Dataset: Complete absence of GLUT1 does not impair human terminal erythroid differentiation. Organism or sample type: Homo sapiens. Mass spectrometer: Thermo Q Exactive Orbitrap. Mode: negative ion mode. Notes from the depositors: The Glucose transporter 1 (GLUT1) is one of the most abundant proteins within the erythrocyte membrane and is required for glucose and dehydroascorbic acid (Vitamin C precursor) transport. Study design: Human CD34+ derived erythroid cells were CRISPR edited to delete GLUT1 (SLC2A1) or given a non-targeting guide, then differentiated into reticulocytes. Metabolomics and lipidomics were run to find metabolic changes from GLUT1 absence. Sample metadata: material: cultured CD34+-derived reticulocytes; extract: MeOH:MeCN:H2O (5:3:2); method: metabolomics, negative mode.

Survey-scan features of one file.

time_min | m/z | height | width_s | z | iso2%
1.83 | 150.008 | 1.7e4 | 3 | - | -
1.83 | 461.116 | 1.6e4 | 13 | 1 | -
1.83 | 291.160 | 1.4e4 | 2 | - | -
1.83 | 480.309 | 1.4e4 | 6 | 1 | -
1.83 | 151.005 | 1.0e4 | 3 | - | -
1.83 | 329.109 | 9.3e3 | 5 | - | -
1.83 | 248.960 | 9.3e3 | 8 | - | -
1.83 | 279.013 | 8.4e3 | 2 | - | -
1.83 | 111.018 | 7.4e3 | 23 | - | -
1.83 | 166.993 | 7.4e3 | 13 | - | -
1.83 | 118.028 | 7.1e3 | 16 | - | -
1.83 | 612.261 | 7.0e3 | 5 | - | -
1.83 | 389.236 | 6.9e3 | 14 | - | -
1.83 | 88.039 | 6.6e3 | 14 | - | -
1.83 | 315.181 | 6.5e3 | 6 | - | -
1.83 | 387.220 | 6.1e3 | 5 | - | -
1.83 | 163.039 | 5.9e3 | 7 | - | -
1.83 | 134.023 | 5.8e3 | 3 | - | -
1.83 | 436.202 | 5.2e3 | 4 | - | -
1.83 | 156.990 | 5.1e3 | 8 | - | -
1.83 | 190.014 | 4.9e3 | 4 | - | -
1.83 | 162.055 | 4.3e3 | 3 | - | -
1.83 | 265.093 | 4.0e3 | 4 | - | -
1.83 | 112.003 | 3.7e3 | 3 | - | -
1.84 | 87.007 | 3.0e4 | 15 | - | -
1.84 | 91.020 | 2.8e4 | 11 | - | -
1.84 | 129.054 | 2.8e4 | 16 | - | -
1.84 | 101.023 | 2.1e4 | 14 | - | -
1.84 | 267.160 | 1.5e4 | 5 | - | -
1.84 | 212.045 | 1.5e4 | 2 | - | -
1.84 | 213.055 | 1.5e4 | 3 | - | -
1.84 | 329.233 | 1.4e4 | 3 | - | -
1.84 | 74.989 | 1.4e4 | 3 | - | -
1.84 | 137.023 | 1.2e4 | 17 | - | -
1.84 | 155.070 | 1.0e4 | 10 | - | -
1.84 | 446.228 | 8.9e3 | 7 | - | -
1.84 | 346.049 | 7.6e3 | 8 | - | -
1.84 | 117.018 | 7.4e3 | 14 | - | -
1.84 | 297.119 | 6.1e3 | 9 | - | -
1.84 | 111.044 | 4.7e3 | 5 | - | -
1.84 | 156.065 | 4.1e3 | 8 | - | -
1.85 | 299.026 | 5.3e4 | 3 | - | -
1.85 | 225.007 | 5.2e4 | 3 | - | -
1.85 | 129.974 | 4.4e4 | 10 | - | -
1.85 | 221.121 | 4.4e4 | 6 | - | -
1.85 | 119.945 | 3.5e4 | 11 | - | -
1.85 | 243.035 | 2.8e4 | 3 | - | -
1.85 | 104.952 | 2.5e4 | 9 | - | -
1.85 | 75.007 | 2.3e4 | 15 | - | -
1.85 | 94.923 | 2.2e4 | 9 | - | -
1.85 | 201.905 | 2.2e4 | 10 | - | -
1.85 | 277.015 | 1.9e4 | 3 | - | -
1.85 | 182.988 | 1.9e4 | 5 | - | -
1.85 | 184.915 | 1.8e4 | 10 | - | -
1.85 | 121.943 | 1.5e4 | 9 | - | -
1.85 | 158.126 | 1.5e4 | 16 | - | -
1.85 | 314.078 | 1.4e4 | 11 | - | -
1.85 | 300.025 | 1.3e4 | 2 | - | -
1.85 | 507.121 | 7.9e3 | 14 | - | -
1.85 | 159.065 | 7.3e3 | 16 | - | -
1.85 | 301.023 | 6.1e3 | 3 | - | -
1.85 | 170.943 | 5.9e3 | 7 | - | -
1.85 | 169.065 | 5.7e3 | 13 | - | -
1.85 | 343.130 | 5.7e3 | 2 | - | -
1.85 | 88.002 | 5.4e3 | 12 | - | -
1.85 | 142.050 | 5.4e3 | 10 | - | -
1.85 | 145.061 | 5.0e3 | 5 | - | -
1.85 | 114.018 | 4.9e3 | 12 | - | -
1.85 | 99.007 | 4.9e3 | 3 | - | -
1.85 | 137.034 | 4.8e3 | 7 | - | -
1.85 | 73.028 | 4.5e3 | 10 | - | -
1.85 | 101.979 | 4.2e3 | 12 | - | -
1.86 | 349.203 | 2.3e4 | 3 | - | -
1.86 | 347.046 | 6.6e3 | 7 | - | -
1.87 | 136.039 | 3.7e4 | 3 | - | -
1.87 | 263.129 | 1.3e4 | 3 | - | -
1.87 | 131.034 | 3.8e3 | 11 | - | -
1.88 | 345.050 | 5.7e4 | 8 | - | -
1.88 | 253.144 | 5.5e4 | 2 | - | -
1.88 | 151.039 | 2.4e4 | 8 | - | -
1.88 | 309.153 | 1.5e4 | 2 | - | -
1.88 | 556.317 | 1.3e4 | 4 | - | -
1.88 | 335.021 | 1.2e4 | 6 | - | -
1.88 | 580.362 | 1.1e4 | 3 | - | -
1.88 | 419.247 | 8.1e3 | 9 | - | -
1.88 | 583.336 | 7.8e3 | 3 | - | -
1.88 | 634.334 | 7.4e3 | 2 | - | -
1.88 | 371.084 | 7.0e3 | 8 | - | -
1.88 | 337.017 | 5.2e3 | 4 | - | -
1.89 | 333.135 | 4.8e4 | 2 | - | -
1.89 | 239.067 | 4.5e4 | 2 | - | -
1.89 | 365.140 | 3.9e4 | 2 | - | -
1.89 | 619.289 | 2.1e4 | 2 | - | -
1.89 | 744.140 | 1.2e4 | 17 | - | -
1.89 | 173.081 | 7.3e3 | 13 | - | -
1.89 | 225.112 | 6.7e3 | 2 | - | -
1.89 | 217.879 | 3.9e3 | 4 | - | -
1.89 | 289.106 | 4.7e4 | 2 | - | -
1.89 | 464.314 | 3.6e4 | 6 | 1 | -
1.89 | 291.160 | 3.5e4 | 2 | - | -
1.89 | 417.229 | 2.7e4 | 3 | - | -
1.89 | 321.174 | 2.1e4 | 2 | - | -
1.89 | 379.244 | 1.6e4 | 11 | - | -
1.89 | 383.010 | 1.5e4 | 6 | - | -
1.89 | 305.079 | 1.4e4 | 3 | - | -
1.89 | 315.099 | 1.1e4 | 3 | - | -
1.89 | 271.155 | 8.0e3 | 3 | - | -
1.89 | 872.563 | 6.7e3 | 9 | - | -
1.89 | 160.953 | 5.0e3 | 4 | - | -
1.89 | 140.985 | 4.7e3 | 15 | - | -
1.89 | 129.018 | 4.3e3 | 5 | - | -
1.89 | 238.097 | 3.8e3 | 3 | - | -
1.90 | 507.272 | 5.6e4 | 2 | - | -
1.90 | 283.103 | 3.3e4 | 8 | - | -
1.90 | 205.106 | 2.0e4 | 10 | - | -
1.90 | 150.001 | 1.9e4 | 3 | - | -
1.90 | 325.165 | 1.8e4 | 4 | - | -
1.90 | 323.169 | 1.7e4 | 3 | - | -
1.90 | 295.086 | 1.7e4 | 8 | - | -
1.90 | 211.126 | 1.3e4 | 11 | - | -
1.90 | 291.200 | 1.2e4 | 3 | - | -
1.90 | 273.075 | 8.3e3 | 6 | - | -
1.90 | 329.197 | 7.5e3 | 2 | - | -
1.90 | 233.154 | 6.5e3 | 17 | - | -
1.90 | 204.110 | 6.0e3 | 9 | - | -
1.90 | 329.160 | 5.7e3 | 4 | - | -
1.90 | 529.278 | 5.2e3 | 8 | - | -
1.90 | 729.178 | 5.1e3 | 16 | - | -
1.91 | 177.091 | 4.7e4 | 2 | - | -
1.91 | 261.025 | 4.5e4 | 11 | - | -
1.91 | 207.105 | 3.9e4 | 9 | - | -
1.91 | 305.032 | 3.7e4 | 7 | 1 | -
1.91 | 449.129 | 3.4e4 | 6 | 1 | -
1.91 | 411.094 | 3.2e4 | 2 | - | -
1.91 | 369.127 | 3.0e4 | 2 | - | -
1.91 | 201.149 | 2.3e4 | 3 | - | -
1.91 | 183.012 | 2.3e4 | 4 | - | -
1.91 | 197.807 | 2.2e4 | 3 | - | -
1.91 | 383.044 | 1.9e4 | 2 | - | -
1.91 | 377.158 | 1.9e4 | 3 | - | -
1.91 | 395.130 | 1.8e4 | 3 | - | -
1.91 | 195.810 | 1.6e4 | 4 | - | -
1.91 | 238.912 | 1.5e4 | 7 | - | -
1.91 | 150.888 | 1.4e4 | 6 | - | -
1.91 | 211.133 | 1.3e4 | 6 | - | -
1.91 | 195.905 | 1.2e4 | 12 | - | -
1.91 | 304.036 | 1.1e4 | 6 | - | -
1.91 | 316.890 | 8.6e3 | 4 | - | -
1.91 | 199.804 | 8.3e3 | 3 | - | -
1.91 | 395.239 | 8.0e3 | 11 | - | -
1.91 | 153.091 | 7.9e3 | 10 | - | -
1.91 | 219.087 | 7.8e3 | 5 | - | -
1.91 | 373.241 | 7.7e3 | 10 | - | -
1.91 | 253.217 | 7.3e3 | 10 | - | -
1.91 | 621.305 | 7.2e3 | 2 | - | -
1.91 | 241.217 | 7.1e3 | 13 | - | -
1.91 | 251.112 | 7.0e3 | 8 | - | -
1.91 | 327.217 | 6.9e3 | 7 | - | -
1.91 | 262.025 | 6.7e3 | 10 | - | -
1.91 | 167.836 | 6.0e3 | 3 | - | -
1.91 | 255.196 | 5.8e3 | 3 | - | -
1.91 | 283.155 | 5.7e3 | 5 | - | -
1.91 | 173.044 | 5.6e3 | 4 | - | -
1.91 | 409.218 | 5.1e3 | 3 | - | -
1.91 | 297.243 | 3.8e3 | 3 | - | -
1.92 | 215.165 | 4.8e4 | 3 | - | -
1.92 | 337.184 | 1.2e4 | 2 | - | -
1.92 | 255.160 | 1.0e4 | 5 | - | -
1.92 | 380.257 | 9.9e3 | 11 | - | -
1.92 | 215.128 | 9.6e3 | 3 | - | -
1.92 | 355.231 | 7.2e3 | 10 | - | -
1.92 | 256.846 | 6.6e3 | 12 | - | -
1.92 | 375.257 | 6.0e3 | 9 | - | -
1.92 | 382.013 | 4.5e3 | 5 | - | -
1.93 | 199.133 | 6.0e4 | 4 | 1 | -
1.93 | 659.171 | 5.4e4 | 3 | 1 | -
1.93 | 533.289 | 5.2e4 | 2 | - | -
1.93 | 425.110 | 3.6e4 | 2 | - | -
1.93 | 243.160 | 2.3e4 | 3 | - | -
1.93 | 329.288 | 1.6e4 | 7 | - | -
1.93 | 673.186 | 1.4e4 | 3 | - | -
1.93 | 649.142 | 9.8e3 | 2 | - | -
1.93 | 556.297 | 4.7e3 | 3 | - | -
1.94 | 277.144 | 3.8e4 | 2 | - | -
1.94 | 537.322 | 3.6e4 | 1 | - | -
1.94 | 323.190 | 2.6e4 | 1 | - | -
1.94 | 421.226 | 2.5e4 | 2 | - | -
1.94 | 269.212 | 1.6e4 | 2 | - | -
1.94 | 285.207 | 8.6e3 | 6 | - | -
1.94 | 371.226 | 8.1e3 | 15 | - | -
1.94 | 411.235 | 6.1e3 | 5 | - | -
1.95 | 253.144 | 3.0e4 | 2 | - | -
1.95 | 257.175 | 2.9e4 | 2 | - | -
1.95 | 307.155 | 2.8e4 | 2 | - | -
1.95 | 457.244 | 2.6e4 | 2 | - | -
1.95 | 407.280 | 2.0e4 | 2 | - | -
1.95 | 407.187 | 1.6e4 | 3 | - | -
1.95 | 165.018 | 5.6e3 | 13 | - | -
1.95 | 209.154 | 5.6e4 | 2 | - | -
1.95 | 307.194 | 4.8e4 | 2 | - | -
1.95 | 433.093 | 2.6e4 | 2 | - | -
1.95 | 270.207 | 1.3e4 | 3 | - | -
1.95 | 439.125 | 1.3e4 | 2 | - | -
1.95 | 568.362 | 1.3e4 | 12 | - | -
1.95 | 71.012 | 1.3e4 | 2 | - | -
1.95 | 350.210 | 1.2e4 | 3 | - | -
1.95 | 815.558 | 4.9e3 | 4 | - | -
1.96 | 375.179 | 3.3e4 | 2 | - | -
1.96 | 638.331 | 2.8e4 | 2 | - | -
1.96 | 387.286 | 2.7e4 | 2 | - | -
1.96 | 701.448 | 2.4e4 | 2 | - | -
1.96 | 367.108 | 2.1e4 | 2 | - | -
1.96 | 409.096 | 2.0e4 | 2 | - | -
1.96 | 394.126 | 2.0e4 | 2 | - | -
1.96 | 343.212 | 1.8e4 | 2 | - | -
1.96 | 482.254 | 1.4e4 | 7 | 2 | -
1.96 | 235.170 | 1.1e4 | 3 | - | -
1.96 | 694.357 | 9.2e3 | 3 | - | -
1.96 | 406.271 | 8.6e3 | 11 | - | -
1.96 | 868.488 | 6.5e3 | 5 | - | -
1.96 | 551.197 | 4.7e3 | 5 | - | -
1.97 | 381.231 | 5.9e4 | 1 | - | -
1.97 | 351.034 | 5.0e4 | 2 | - | -
1.97 | 417.210 | 3.3e4 | 1 | - | -
1.97 | 610.338 | 3.2e4 | 2 | - | -
1.97 | 678.362 | 2.9e4 | 2 | - | -
1.97 | 353.031 | 2.3e4 | 2 | - | -
1.97 | 373.045 | 2.3e4 | 4 | - | -
1.97 | 353.215 | 2.2e4 | 2 | - | -
1.97 | 640.346 | 2.1e4 | 2 | 1 | -
1.97 | 345.147 | 2.1e4 | 2 | - | -
1.97 | 217.853 | 1.8e4 | 7 | - | -
1.97 | 654.362 | 1.8e4 | 2 | - | -
1.97 | 372.166 | 1.5e4 | 2 | - | -
1.97 | 734.388 | 1.2e4 | 2 | - | -
1.97 | 664.346 | 1.2e4 | 2 | - | -
1.97 | 214.859 | 9.1e3 | 9 | - | -
1.97 | 555.349 | 8.4e3 | 5 | - | -
1.97 | 285.170 | 7.4e3 | 4 | - | -
1.97 | 315.058 | 6.1e4 | 2 | - | -
1.97 | 321.210 | 4.8e4 | 1 | - | -
1.97 | 608.320 | 4.2e4 | 2 | - | -
1.97 | 425.258 | 3.2e4 | 2 | - | -
1.97 | 697.356 | 2.9e4 | 2 | - | -
1.97 | 666.363 | 1.1e4 | 2 | - | -
1.97 | 895.506 | 6.2e3 | 5 | - | -
1.98 | 255.079 | 5.5e4 | 2 | - | -
1.98 | 365.088 | 4.9e4 | 2 | - | -
1.98 | 267.114 | 3.0e4 | 2 | - | -
1.98 | 305.067 | 2.7e4 | 2 | - | -
1.98 | 229.180 | 2.3e4 | 3 | - | -
1.98 | 295.155 | 1.7e4 | 2 | - | -
1.98 | 469.283 | 1.5e4 | 1 | - | -
1.98 | 706.393 | 7.0e3 | 2 | - | -
1.98 | 279.159 | 6.9e3 | 3 | - | -
1.99 | 192.066 | 3.8e4 | 2 | - | -
1.99 | 650.367 | 3.5e4 | 2 | 1 | 20
1.99 | 364.249 | 3.0e4 | 1 | - | -
1.99 | 311.117 | 2.0e4 | 12 | - | -
1.99 | 718.393 | 1.1e4 | 2 | - | -
1.99 | 927.535 | 9.3e3 | 2 | - | -
2.00 | 193.086 | 2.9e4 | 2 | - | -
2.00 | 297.170 | 1.5e4 | 2 | - | -
2.00 | 297.243 | 9.8e3 | 2 | - | -
2.00 | 162.913 | 6.9e3 | 9 | - | -
2.00 | 275.036 | 5.0e4 | 1 | - | -
2.00 | 227.165 | 4.5e4 | 6 | 1 | -
2.00 | 241.039 | 3.8e4 | 2 | - | -
2.00 | 277.144 | 3.1e4 | 2 | - | -
2.00 | 271.191 | 3.0e4 | 2 | - | -
2.00 | 281.175 | 2.9e4 | 2 | - | -
2.00 | 357.122 | 2.3e4 | 14 | - | -
2.00 | 277.033 | 2.2e4 | 1 | - | -
2.00 | 299.026 | 2.1e4 | 2 | - | -
2.00 | 299.186 | 2.1e4 | 2 | - | -
2.00 | 830.497 | 2.0e4 | 5 | - | -
2.00 | 784.513 | 1.5e4 | 6 | - | -
2.00 | 359.262 | 1.2e4 | 20 | - | -
2.00 | 437.267 | 1.2e4 | 2 | - | -
2.00 | 890.505 | 1.2e4 | 2 | - | -
2.00 | 251.165 | 1.0e4 | 6 | - | -
2.00 | 848.485 | 9.4e3 | 11 | - | -
2.00 | 888.575 | 9.2e3 | 7 | - | -
2.00 | 150.008 | 8.8e3 | 2 | - | -
2.00 | 790.595 | 8.8e3 | 6 | - | -
2.00 | 747.516 | 8.0e3 | 7 | - | -
2.00 | 161.934 | 7.8e3 | 13 | - | -
2.00 | 648.351 | 7.5e3 | 3 | - | -
2.00 | 279.233 | 7.5e3 | 2 | - | -
2.00 | 856.509 | 7.1e3 | 6 | 1 | -
2.00 | 797.550 | 6.8e3 | 8 | - | -
2.00 | 213.055 | 6.4e3 | 3 | - | -
2.00 | 122.974 | 6.0e3 | 6 | - | -
2.00 | 371.084 | 6.0e3 | 3 | - | -
2.00 | 473.220 | 5.3e3 | 5 | - | -
2.00 | 753.565 | 5.0e3 | 3 | - | -
2.00 | 807.501 | 4.7e3 | 5 | - | -
2.00 | 122.023 | 4.1e3 | 3 | - | -
2.01 | 227.021 | 5.0e4 | 1 | - | -
2.01 | 722.512 | 4.9e4 | 14 | 1 | -
2.01 | 910.454 | 4.5e4 | 6 | 1 | 35
2.01 | 740.523 | 4.4e4 | 11 | 1 | -
2.01 | 554.346 | 4.2e4 | 5 | - | -
2.01 | 821.566 | 4.1e4 | 10 | - | -
2.01 | 860.544 | 3.9e4 | 10 | 1 | -
2.01 | 832.510 | 3.7e4 | 12 | 1 | -
2.01 | 760.513 | 3.4e4 | 6 | 1 | -
2.01 | 74.988 | 3.2e4 | 1 | - | -
2.01 | 249.186 | 3.0e4 | 2 | - | -
2.01 | 842.591 | 3.0e4 | 9 | 1 | -
2.01 | 778.560 | 3.0e4 | 7 | 1 | 23
2.01 | 802.560 | 2.4e4 | 9 | 1 | -
2.01 | 307.155 | 2.3e4 | 2 | - | -
2.01 | 100.932 | 2.3e4 | 2 | - | -
2.01 | 818.555 | 2.0e4 | 3 | 1 | -
2.01 | 429.180 | 1.9e4 | 14 | 1 | -
2.01 | 383.174 | 1.6e4 | 10 | - | -
2.01 | 886.559 | 1.4e4 | 7 | 1 | -
2.01 | 256.884 | 1.4e4 | 1 | - | -
2.01 | 774.565 | 1.3e4 | 6 | - | -
2.01 | 376.225 | 1.3e4 | 3 | - | -
2.01 | 826.522 | 1.2e4 | 9 | - | -
2.01 | 858.622 | 1.2e4 | 3 | - | -
2.01 | 828.575 | 1.2e4 | 3 | 1 | -
2.01 | 315.075 | 1.1e4 | 2 | - | -
2.01 | 758.497 | 1.1e4 | 6 | - | -
2.01 | 845.610 | 1.1e4 | 7 | - | -
2.01 | 770.570 | 1.0e4 | 4 | - | -
2.01 | 849.488 | 1.0e4 | 4 | - | -
2.01 | 489.147 | 1.0e4 | 5 | - | -
2.01 | 206.996 | 9.8e3 | 1 | - | -
2.01 | 798.525 | 9.3e3 | 7 | - | -
2.01 | 417.267 | 8.0e3 | 6 | - | -
2.01 | 949.526 | 7.9e3 | 3 | - | -
2.01 | 823.570 | 7.8e3 | 2 | - | -
2.01 | 216.013 | 7.3e3 | 5 | - | -
2.01 | 343.231 | 7.1e3 | 8 | - | -
2.01 | 673.481 | 6.5e3 | 3 | - | -
2.02 | 762.564 | 3.0e4 | 10 | 1 | 24
2.02 | 824.544 | 2.4e4 | 6 | - | -
2.02 | 249.112 | 2.1e4 | 2 | - | -
2.02 | 765.526 | 1.6e4 | 5 | 1 | -
2.02 | 874.510 | 1.4e4 | 4 | 1 | -
2.02 | 797.516 | 1.1e4 | 6 | - | -
2.02 | 421.262 | 1.0e4 | 11 | - | -
2.02 | 455.277 | 9.8e3 | 3 | - | -
2.02 | 283.191 | 8.5e3 | 9 | - | -
2.02 | 864.573 | 8.2e3 | 8 | - | -
2.02 | 774.529 | 7.8e3 | 4 | - | -
2.02 | 775.598 | 7.3e3 | 5 | - | -
2.02 | 842.520 | 5.1e3 | 4 | - | -
2.02 | 140.985 | 5.1e3 | 6 | - | -
2.02 | 816.576 | 3.8e4 | 10 | 1 | -
2.02 | 715.511 | 1.7e4 | 12 | 1 | -
2.02 | 719.535 | 1.4e4 | 5 | - | -
2.02 | 858.526 | 1.1e4 | 13 | 1 | -
2.02 | 806.498 | 1.1e4 | 6 | - | -
2.02 | 933.533 | 1.1e4 | 3 | - | -
2.02 | 782.497 | 1.0e4 | 8 | - | -
2.02 | 752.560 | 1.0e4 | 7 | - | -
2.02 | 831.500 | 9.8e3 | 5 | - | -
2.02 | 694.466 | 8.0e3 | 6 | - | -
2.02 | 807.585 | 7.0e3 | 8 | - | -
2.02 | 818.628 | 4.9e3 | 3 | - | -
2.03 | 495.169 | 1.4e4 | 2 | - | -
2.03 | 463.231 | 1.3e4 | 1 | - | -
2.03 | 255.160 | 6.6e3 | 3 | - | -
2.03 | 169.065 | 6.4e3 | 3 | - | -
2.03 | 345.282 | 3.5e3 | 3 | - | -
2.03 | 118.028 | 3.4e3 | 3 | - | -
2.04 | 405.267 | 2.7e4 | 15 | - | -
2.04 | 197.154 | 2.1e4 | 1 | - | -
2.04 | 225.007 | 9.9e3 | 3 | - | -
2.04 | 373.045 | 8.6e3 | 4 | - | -
2.04 | 263.165 | 4.7e4 | 2 | - | -
2.04 | 243.196 | 2.8e4 | 3 | - | -
2.04 | 521.394 | 1.1e4 | 3 | - | -
2.04 | 447.064 | 9.7e3 | 4 | - | -
2.04 | 827.526 | 7.5e3 | 7 | - | -
2.04 | 720.537 | 7.2e3 | 4 | - | -
2.04 | 917.539 | 4.8e3 | 2 | - | -
2.04 | 445.139 | 4.6e3 | 5 | - | -
2.05 | 258.052 | 3.7e4 | 1 | - | -
2.05 | 219.102 | 2.0e4 | 2 | - | -
2.05 | 243.084 | 9.8e3 | 2 | - | -
2.05 | 404.255 | 5.4e3 | 3 | - | -
2.06 | 191.107 | 2.4e4 | 5 | - | -
2.06 | 267.114 | 2.3e4 | 2 | - | -
2.06 | 207.138 | 1.2e4 | 8 | - | -
2.07 | 389.076 | 5.5e4 | 2 | - | -
2.07 | 241.180 | 4.6e4 | 5 | 1 | -
2.07 | 425.053 | 3.3e4 | 2 | - | -
2.07 | 222.076 | 2.7e4 | 2 | - | -
2.07 | 285.207 | 2.5e4 | 3 | - | -
2.07 | 373.278 | 6.4e3 | 4 | - | -
2.08 | 309.171 | 4.3e4 | 3 | - | -
2.08 | 307.078 | 2.3e4 | 2 | - | -
2.08 | 487.418 | 1.7e4 | 2 | - | -
2.08 | 167.143 | 1.4e4 | 4 | - | -
2.08 | 255.196 | 5.3e4 | 7 | 1 | -
